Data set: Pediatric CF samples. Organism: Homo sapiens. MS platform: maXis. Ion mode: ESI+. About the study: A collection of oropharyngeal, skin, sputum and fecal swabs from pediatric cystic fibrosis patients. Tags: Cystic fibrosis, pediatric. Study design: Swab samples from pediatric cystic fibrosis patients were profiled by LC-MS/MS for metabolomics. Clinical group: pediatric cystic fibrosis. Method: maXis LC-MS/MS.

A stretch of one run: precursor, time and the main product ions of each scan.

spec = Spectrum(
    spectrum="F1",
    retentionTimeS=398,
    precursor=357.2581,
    Mz=[105.0294,105.0632,107.0873,116.0661,119.0806,120.0780,135.0407,135.0753,139.1030,163.0719,164.0726,165.0521,172.9864,175.1253,175.9713,192.9958,194.9819,198.0238,211.0751,217.1401,245.2246,265.1549,268.0857,287.2248,344.2337,355.2899,357.2563],
    intensity=[100,3,7,6,4,4,5,3,4,33,3,4,3,4,6,5,5,4,4,4,4,3,4,4,4,3,43]
)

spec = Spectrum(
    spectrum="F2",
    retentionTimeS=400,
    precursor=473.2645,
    Mz=[145.9934,148.1181,176.9902,188.1548,194.1526,195.0005,233.0699,255.0459,261.1050,290.9308,313.2705,314.2753,346.9578,351.2622,353.0953,353.2628,364.9875,365.1536,415.2169,417.2903,429.2200,433.2281,434.2378,441.3487,449.1964,450.2061,467.2051,471.3123],
    intensity=[3,1,2,1,1,6,1,1,5,2,18,4,1,1,1,3,1,1,12,1,1,100,6,1,4,1,3,1]
)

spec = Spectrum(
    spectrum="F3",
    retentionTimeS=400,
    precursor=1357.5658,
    Mz=[128.0544,159.0628,231.1175,365.1373,379.2302,454.2924,455.2944,476.2833,477.2753,495.2969,546.3303,563.3794,676.3549,907.5176,907.5734,908.5940,909.5818,917.4624,976.5032,996.9683,1260.5769,1276.5422,1352.6487,1353.6193,1354.6238,1354.8433,1355.6306,1357.5698],
    intensity=[4,3,3,3,3,99,32,4,6,3,3,3,4,4,20,9,4,3,3,3,3,3,5,5,8,4,4,100]
)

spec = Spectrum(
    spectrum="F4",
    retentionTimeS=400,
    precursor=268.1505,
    Mz=[95.0794,97.0798,102.9241,130.0747,136.9265,149.0942,154.9354,156.9755,172.9463,174.9834,175.9838,176.9788,183.0052,190.9592,192.9567,196.9979,197.9966,210.9663,212.9643,212.9976,214.0040,214.9961,215.0201,216.0082,228.9742,231.0120,246.9853,249.1434],
    intensity=[13,8,9,8,31,9,24,20,27,50,21,15,11,100,22,9,9,11,10,49,19,11,8,8,37,25,17,9]
)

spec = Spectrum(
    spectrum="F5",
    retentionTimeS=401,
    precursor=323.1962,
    Mz=[97.0620,105.0302,108.9997,110.0025,135.1125,136.9417,136.9955,137.0381,151.0717,152.0575,155.0076,195.0967,216.0739,222.9108,233.0241,245.0094,261.1013,263.1475,289.1786,307.0845],
    intensity=[3,2,40,2,2,2,100,3,3,2,15,2,2,2,1,2,2,2,2,2]
)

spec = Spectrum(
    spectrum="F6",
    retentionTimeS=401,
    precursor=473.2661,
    Mz=[93.0615,125.0263,138.9710,145.9974,175.0566,211.1269,235.1688,239.1459,242.7641,247.1228,253.1583,261.1045,313.2708,314.6694,323.2626,328.1324,353.2649,357.1376,361.1731,409.1029,415.2184,425.2328,430.2434,433.1703,433.2320,453.2948,467.1674,471.2914],
    intensity=[3,3,3,3,3,3,3,3,3,3,3,6,11,4,3,3,7,3,3,3,4,2,3,7,100,5,3,5]
)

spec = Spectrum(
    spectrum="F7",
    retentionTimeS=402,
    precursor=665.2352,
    Mz=[133.0816,247.2009,335.1208,337.1017,338.1050,339.1077,345.1792,351.1180,352.1208,353.1251,353.2053],
    intensity=[1,2,1,79,15,1,3,100,16,3,1]
)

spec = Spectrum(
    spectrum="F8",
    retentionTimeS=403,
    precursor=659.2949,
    Mz=[89.0526,119.0445,121.0992,133.0832,149.0545,150.0611,163.0718,165.0892,177.1102,207.1352,211.1566,245.1893,247.2033,261.1827,265.1678,276.2069,289.1161,315.1073,332.1912,337.1026,338.1072,345.1763,345.2972,346.1819,351.1191,365.1386,455.3215,657.3875],
    intensity=[9,9,5,15,24,11,25,6,9,7,5,6,10,6,5,5,12,6,5,16,7,100,5,26,9,9,5,6]
)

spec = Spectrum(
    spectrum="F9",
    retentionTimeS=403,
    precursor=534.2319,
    Mz=[105.0291,113.0556,133.0823,149.0558,150.0593,151.0604,193.0822,194.0858,351.1419,532.3644],
    intensity=[14,4,1,100,6,2,13,1,4,1]
)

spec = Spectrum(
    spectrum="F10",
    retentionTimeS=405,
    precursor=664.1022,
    Mz=[89.0547,121.0587,131.0638,133.0819,134.0869,144.0760,147.0784,166.0874,168.1013,175.0931,177.1088,210.1142,219.1260,221.1348,238.1614,247.2003,283.1714,291.2298,292.2349,309.1898,319.2227,337.1026,338.1082,351.1173,352.1194,365.1341,407.2022,451.2299],
    intensity=[37,14,14,100,15,13,11,11,12,23,71,15,11,26,11,40,24,50,17,12,18,100,12,96,28,23,16,14]
)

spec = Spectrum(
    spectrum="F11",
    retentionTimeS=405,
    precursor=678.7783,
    Mz=[89.0559,133.0820,165.0862,166.0861,175.0932,177.1090,178.1104,199.1242,210.1117,211.1271,221.1354,247.2014,283.1730,291.2289,335.2588,337.1016,338.1058,339.1073,351.1164,353.2097,365.1336,366.1378,367.1406,397.2451,407.1988,451.2185,495.2526,678.7776],
    intensity=[4,10,2,2,2,9,2,1,2,1,3,2,2,4,1,48,8,2,1,1,100,15,3,1,3,1,1,1]
)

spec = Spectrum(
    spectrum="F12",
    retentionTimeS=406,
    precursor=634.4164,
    Mz=[89.0552,121.0596,133.0811,165.0873,166.0867,175.0922,177.1093,209.1126,210.1163,221.1343,247.2031,254.1427,265.1618,273.2182,276.1552,283.1745,291.2302,319.2200,320.2251,335.2572,337.1012,338.1019,353.2171,365.1331,407.2024,451.2313,495.2553,632.7118],
    intensity=[19,12,100,9,13,11,73,15,12,25,21,11,9,11,9,30,45,32,16,10,27,9,12,13,23,17,14,9]
)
